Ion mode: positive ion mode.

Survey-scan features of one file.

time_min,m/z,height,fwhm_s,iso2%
15.95,399.319,1.0e1,3,-
15.96,682.646,2.0e1,4,-
15.96,746.773,6.1e0,4,-
15.97,536.520,4.4e1,2,-
15.97,619.608,3.8e1,10,-
15.97,273.178,2.4e1,7,-
15.97,717.193,5.1e0,4,-
15.98,609.629,3.6e1,6,-
15.98,182.198,2.5e1,8,-
15.98,700.686,2.0e1,3,-
15.98,679.716,1.4e1,4,-
15.98,928.282,1.4e1,4,-
15.98,518.474,1.2e1,4,-
15.99,540.553,4.1e1,5,-
15.99,676.685,3.4e1,16,-
15.99,715.202,2.0e1,5,-
15.99,480.465,1.2e1,3,-
15.99,713.692,1.1e1,5,-
15.99,149.945,6.1e0,7,-
16.00,646.635,4.1e1,8,-
16.00,526.550,3.5e1,5,-
16.00,690.691,2.5e1,13,-
16.00,149.030,1.4e1,5,-
16.00,655.608,1.3e1,7,-
16.00,185.119,9.1e0,3,-
16.00,483.510,8.1e0,4,-
16.01,141.965,3.8e1,7,-
16.01,546.516,3.3e1,15,-
16.01,523.522,2.4e1,4,-
16.01,656.626,2.4e1,3,-
16.01,110.021,1.7e1,8,-
16.02,574.544,3.5e1,5,-
16.02,591.564,3.0e1,7,-
16.02,661.641,2.2e1,4,-
16.02,587.557,2.2e1,2,-
16.02,101.512,1.6e1,5,-
16.02,927.274,1.6e1,4,-
16.02,708.741,1.5e1,5,-
16.02,101.014,1.4e1,10,-
16.02,732.738,1.2e1,7,-
16.02,173.086,7.1e0,6,-
16.02,522.517,3.5e1,5,-
16.02,577.561,3.1e1,4,-
16.02,595.596,2.9e1,5,-
16.02,586.540,2.5e1,5,-
16.02,165.998,1.4e1,5,-
16.03,581.598,4.3e1,6,-
16.03,537.531,2.8e1,3,-
16.03,647.638,2.4e1,9,-
16.03,704.723,2.3e1,7,-
16.03,645.616,2.1e1,10,-
16.03,339.358,1.9e1,6,-
16.03,559.508,1.5e1,6,-
16.03,102.081,9.1e0,6,-
16.03,458.475,8.1e0,6,-
16.04,182.974,4.4e1,4,-
16.04,652.668,3.5e1,6,-
16.04,516.458,1.2e1,8,-
16.05,526.542,3.1e1,5,-
16.05,670.642,2.3e1,4,-
16.05,136.029,1.5e1,9,-
16.06,674.669,3.6e1,9,-
16.06,565.553,3.0e1,4,-
16.06,224.000,2.6e1,4,-
16.06,511.507,1.5e1,5,-
16.06,745.750,1.4e1,3,-
16.06,147.943,1.2e1,3,-
16.06,625.551,1.0e1,3,-
16.07,540.561,4.4e1,3,-
16.07,536.527,4.2e1,9,-
16.07,632.625,3.9e1,8,-
16.07,629.579,2.8e1,4,-
16.07,558.512,1.9e1,3,-
16.07,648.644,4.0e1,11,-
16.07,667.604,1.5e1,5,-
16.07,217.109,1.2e1,4,-
16.07,756.729,1.2e1,4,-
16.07,124.088,8.1e0,8,-
16.08,512.532,3.4e1,4,-
16.08,613.571,1.9e1,7,-
16.09,644.623,3.4e1,7,-
16.09,110.024,2.0e1,7,-
16.09,626.580,2.0e1,8,-
16.09,734.739,1.7e1,3,-
16.09,301.157,1.6e1,9,-
16.10,550.540,4.3e1,3,-
16.10,588.557,3.6e1,6,-
16.10,553.562,2.7e1,4,-
16.10,570.462,8.5e0,4,-
16.11,574.553,3.3e1,6,-
16.11,124.092,8.3e0,3,-
16.11,114.017,6.1e0,5,-
16.12,635.632,3.0e1,5,-
16.12,561.527,1.8e1,5,-
16.13,646.646,3.8e1,3,-
16.13,384.359,1.4e1,4,-
16.13,619.453,1.1e1,4,-
16.13,650.667,3.9e1,9,-
16.13,562.553,3.5e1,4,-
16.13,672.657,2.8e1,11,-
16.13,688.670,2.6e1,5,-
16.13,569.602,2.3e1,4,-
16.13,478.450,1.3e1,4,-
16.13,513.526,1.1e1,2,-
16.13,772.778,8.1e0,3,-
16.14,562.545,4.0e1,10,-
16.14,520.501,2.6e1,9,-
16.14,186.986,2.0e1,4,-
16.14,738.675,5.1e0,5,-
16.15,579.565,4.1e1,6,-
16.15,111.525,3.7e1,9,-
16.15,508.481,2.4e1,5,-
16.15,556.586,2.4e1,4,-
16.15,145.960,1.5e1,3,-
16.15,709.673,1.2e1,5,-
16.16,581.581,3.9e1,5,-
16.16,630.602,3.9e1,10,-
16.16,536.530,3.7e1,8,-
16.16,652.690,2.6e1,6,-
16.16,496.506,2.4e1,4,-
16.16,112.522,1.6e1,6,-
16.17,607.606,3.8e1,11,-
16.17,588.564,3.6e1,11,-
16.17,537.523,2.7e1,7,-
16.17,704.719,2.1e1,4,-
16.17,113.018,1.7e1,5,-
16.17,228.208,1.3e1,5,-
16.17,734.760,1.2e1,5,-
16.17,693.675,1.1e1,4,-
16.17,185.994,6.1e0,3,-
16.18,600.568,2.8e1,13,-
16.18,103.962,2.6e1,26,-
16.18,273.177,2.3e1,5,-
16.18,453.801,1.7e1,7,-
16.18,506.474,1.6e1,4,-
16.18,571.487,1.4e1,4,-
16.18,530.478,1.2e1,5,-
16.18,726.744,8.8e0,5,-
16.18,101.014,8.1e0,8,-
16.18,224.993,6.1e0,6,-
16.18,524.526,4.2e1,9,-
16.18,102.134,3.4e1,5,-
16.18,670.631,2.4e1,4,-
16.18,575.556,2.1e1,4,-
16.18,559.513,1.8e1,4,-
16.18,284.914,1.5e1,4,-
16.18,339.354,1.5e1,4,-
16.19,493.460,1.2e1,4,-
16.19,165.994,5.1e0,3,-
16.20,184.992,4.4e1,10,-
16.20,581.605,3.4e1,8,-
16.20,663.674,2.3e1,5,-
16.20,100.017,1.4e1,4,-
16.20,250.187,1.1e1,4,-
16.21,700.693,2.8e1,4,-
16.21,539.548,2.8e1,7,-
16.21,633.622,2.5e1,4,-
16.21,680.709,2.4e1,3,-
16.21,561.512,2.2e1,5,-
16.21,136.031,1.6e1,10,-
16.21,740.717,1.3e1,7,-
16.21,557.488,9.1e0,6,-
16.21,489.418,8.1e0,4,-
16.22,634.630,4.3e1,6,-
16.22,548.528,3.3e1,2,-
16.22,674.686,3.2e1,5,-
16.22,614.575,3.1e1,4,-
16.22,723.680,1.3e1,4,-
16.23,624.662,3.8e1,5,-
16.23,591.573,3.3e1,5,-
16.23,623.634,3.0e1,5,-
16.23,545.491,1.0e1,4,-
16.23,124.090,1.0e1,5,-
16.23,531.486,9.1e0,5,-
16.24,182.973,3.0e1,7,-
16.24,534.514,2.9e1,5,-
16.24,661.642,2.5e1,14,-
16.24,547.502,1.8e1,3,-
16.24,110.023,1.2e1,4,-
16.24,927.283,1.1e1,5,-
16.24,536.518,3.4e1,4,-
16.24,625.657,1.6e1,3,-
16.24,693.696,1.6e1,4,-
16.25,605.588,2.7e1,4,-
16.25,726.701,1.2e1,6,-
16.26,540.564,3.5e1,5,-
16.26,619.599,3.1e1,3,-
16.27,273.173,2.6e1,4,-
16.27,613.644,1.3e1,5,-
16.28,636.642,4.2e1,4,-
16.28,609.613,3.2e1,6,-
16.28,523.506,1.8e1,11,-
16.28,100.014,1.2e1,6,-
16.29,646.643,4.1e1,5,-
16.29,628.584,3.0e1,12,-
16.29,642.604,2.2e1,5,-
16.29,141.003,2.2e1,9,-
16.29,570.485,2.2e1,6,-
16.29,706.724,2.1e1,3,-
16.29,571.499,1.7e1,5,-
16.29,310.318,1.2e1,3,-
16.29,142.999,8.7e0,5,-
16.29,129.989,7.1e0,5,-
16.29,579.573,3.6e1,8,-
16.29,662.665,3.5e1,5,-
16.29,115.971,8.1e0,6,-
16.30,652.673,4.1e1,7,-
16.30,658.632,3.6e1,11,-
16.30,605.583,3.0e1,9,-
16.30,654.633,2.4e1,7,-
16.30,223.998,2.0e1,6,-
16.30,572.512,2.0e1,3,-
16.30,492.482,7.1e0,6,-
16.30,101.513,7.1e0,5,-
16.30,112.119,6.1e0,8,-
16.31,692.719,2.4e1,7,-
16.31,547.504,2.0e1,5,-
16.31,217.111,1.9e1,7,-
16.31,619.445,1.0e1,6,-
16.32,636.657,3.7e1,5,-
16.32,603.571,2.3e1,5,-
16.32,508.494,2.1e1,4,-
16.32,626.654,1.8e1,5,-
16.32,507.478,1.4e1,8,-
16.32,100.017,1.1e1,6,-
16.33,604.581,4.1e1,7,-
16.33,524.532,4.1e1,8,-
16.33,587.536,1.8e1,5,-
16.33,640.575,1.5e1,6,-
16.33,393.305,8.1e0,4,-
16.34,607.592,3.7e1,4,-
16.34,664.693,3.2e1,5,-
16.34,553.559,2.8e1,21,-
16.34,141.962,2.5e1,11,-
16.34,182.201,2.2e1,3,-
16.34,413.287,2.1e1,4,-
16.34,686.672,1.8e1,2,-
16.35,648.653,3.8e1,9,-
16.35,565.558,3.1e1,6,-
16.35,498.513,2.1e1,11,-
16.35,518.470,1.5e1,4,-
16.35,504.468,1.5e1,5,-
16.35,576.566,4.1e1,4,-
16.35,588.565,2.8e1,4,-
16.35,645.626,2.3e1,4,-
16.35,521.513,1.4e1,4,-
16.35,259.157,1.2e1,6,-
16.36,139.992,3.6e1,7,-
16.36,616.586,3.6e1,10,-
16.36,621.621,3.1e1,5,-
16.36,563.546,2.8e1,6,-
16.36,567.573,2.7e1,5,-
16.36,556.589,2.4e1,6,-
16.36,663.662,2.3e1,6,-
16.36,672.652,1.9e1,3,-
16.36,391.301,1.6e1,3,-
16.36,545.482,1.5e1,4,-
16.36,517.473,1.4e1,3,-
16.36,468.448,1.0e1,4,-
16.37,146.988,4.4e1,36,-
16.37,651.653,2.7e1,3,-
16.37,101.011,7.0e0,4,-
16.38,646.632,4.0e1,19,-
16.38,546.504,2.6e1,4,-
16.38,103.962,2.3e1,9,-
16.38,573.521,2.0e1,7,-
16.38,105.961,1.3e1,9,-
16.38,626.666,1.2e1,3,-
16.38,490.446,6.1e0,5,-
16.39,536.527,3.7e1,8,-
16.39,678.700,3.1e1,7,-
16.39,548.536,2.4e1,6,-
16.39,601.558,2.3e1,7,-
16.39,600.557,2.2e1,3,-
16.39,701.676,2.1e1,8,-
16.39,521.489,1.9e1,5,-
16.39,284.916,1.4e1,3,-
16.39,667.605,1.4e1,9,-
16.40,676.693,3.2e1,6,-
16.40,674.669,3.0e1,10,-
16.40,540.558,2.9e1,7,-
16.40,217.114,1.5e1,4,-
16.40,336.340,1.0e1,3,-
16.40,596.619,4.3e1,10,-
16.40,552.563,4.3e1,8,-
16.40,568.589,4.2e1,6,-
16.40,538.538,3.9e1,9,-
16.40,579.566,2.8e1,4,-
16.40,577.558,2.5e1,5,-
16.40,537.527,2.3e1,4,-
16.40,510.504,2.2e1,4,-
16.40,142.994,1.2e1,7,-
16.40,716.220,9.1e0,7,-
16.40,257.149,7.1e0,4,-
16.41,629.590,2.0e1,6,-
16.42,619.605,3.6e1,14,-
16.42,526.540,3.4e1,7,-
16.42,581.584,3.1e1,13,-
16.42,706.686,1.7e1,5,-
16.42,547.492,1.6e1,4,-
16.42,654.606,1.2e1,5,-
16.42,715.654,1.1e1,4,-
16.43,635.633,2.9e1,4,-
16.43,666.668,2.6e1,5,-
16.43,694.725,2.5e1,4,-
16.43,102.090,1.9e1,4,-
16.43,730.734,1.8e1,5,-
16.43,625.213,1.6e1,5,-
16.44,588.551,3.5e1,15,-
16.44,638.674,2.9e1,7,-
16.44,638.226,2.1e1,9,-
16.44,186.992,1.3e1,5,-
16.45,538.548,3.5e1,4,-
16.45,624.650,3.3e1,5,-
16.45,484.487,1.7e1,3,-
16.45,503.450,1.1e1,5,-
16.46,632.622,4.4e1,17,-
16.46,678.682,3.0e1,4,-
16.46,508.502,1.8e1,5,-
16.46,509.490,1.4e1,4,-
16.46,749.544,9.1e0,4,-
16.46,660.650,4.1e1,9,-
16.46,184.992,3.5e1,5,-
16.46,615.561,2.2e1,4,-
16.46,670.637,1.8e1,7,-
16.47,630.609,4.1e1,6,-
16.47,624.208,2.9e1,4,-
16.47,644.621,2.9e1,4,-
16.47,182.973,2.2e1,5,-
16.47,584.617,2.1e1,7,-
16.47,558.517,2.1e1,6,-
16.47,520.493,2.0e1,3,-
16.47,525.520,1.8e1,8,-
16.47,639.204,1.5e1,3,-
16.48,618.599,4.4e1,13,-
16.48,648.664,4.2e1,4,-
16.48,630.596,2.9e1,7,-
16.48,706.705,2.4e1,5,-
16.48,688.687,2.4e1,5,-
16.48,663.642,2.3e1,6,-
16.48,651.671,2.1e1,5,-
16.48,570.623,1.8e1,7,-
16.48,149.025,1.2e1,10,-
16.48,142.999,1.1e1,7,-
16.49,638.680,3.0e1,5,-
16.49,539.544,2.2e1,4,-
16.49,229.153,1.4e1,5,-
16.49,141.957,1.4e1,3,-
16.49,129.991,9.5e0,7,-
16.49,705.508,9.0e0,4,-
16.50,603.562,3.3e1,8,-
16.50,182.199,2.8e1,6,-
16.50,577.546,2.3e1,6,-
16.50,443.348,1.5e1,4,-
16.50,130.168,6.5e0,2,-
16.50,438.405,5.1e0,4,-
16.51,524.534,3.4e1,6,-
16.51,581.592,3.4e1,6,-
16.51,540.551,3.3e1,9,-
16.51,536.530,3.3e1,3,-
16.51,579.576,3.2e1,6,-
16.51,567.566,3.2e1,3,-
16.51,575.536,2.4e1,5,-
16.51,339.349,1.5e1,3,-
16.51,493.459,9.1e0,3,-
16.51,621.622,2.7e1,7,-
16.51,496.494,2.3e1,4,-
16.51,528.550,1.8e1,4,-
16.51,171.155,1.5e1,7,-
16.52,568.590,4.1e1,6,-
16.52,526.542,3.0e1,7,-
16.52,565.550,2.7e1,9,-
16.52,217.116,2.5e1,8,-
16.52,547.487,1.6e1,4,-
16.52,728.709,1.1e1,4,-
16.52,282.237,7.1e0,3,-
16.53,620.624,4.2e1,5,-
16.53,616.581,3.4e1,9,-
16.53,510.504,2.3e1,7,-
16.53,645.610,2.3e1,6,-
16.53,391.296,2.2e1,8,-
16.53,535.497,2.0e1,8,-
16.53,683.632,1.4e1,4,-
16.53,149.032,1.3e1,5,-
16.53,495.463,1.0e1,4,-
16.54,546.519,2.1e1,11,-
16.54,487.389,1.6e1,4,-
16.54,453.798,1.1e1,2,-
16.54,784.764,5.1e0,4,-
16.54,112.524,5.1e0,4,-
16.55,538.541,3.6e1,5,-
16.55,591.569,2.8e1,6,-
16.55,623.644,2.5e1,3,-
16.55,149.942,5.2e0,4,-
16.56,595.605,3.6e1,4,-
16.56,746.747,9.1e0,6,-
16.57,610.624,4.3e1,2,-
16.57,636.650,3.1e1,3,-
16.57,610.210,2.6e1,2,-
16.57,617.594,2.4e1,4,-
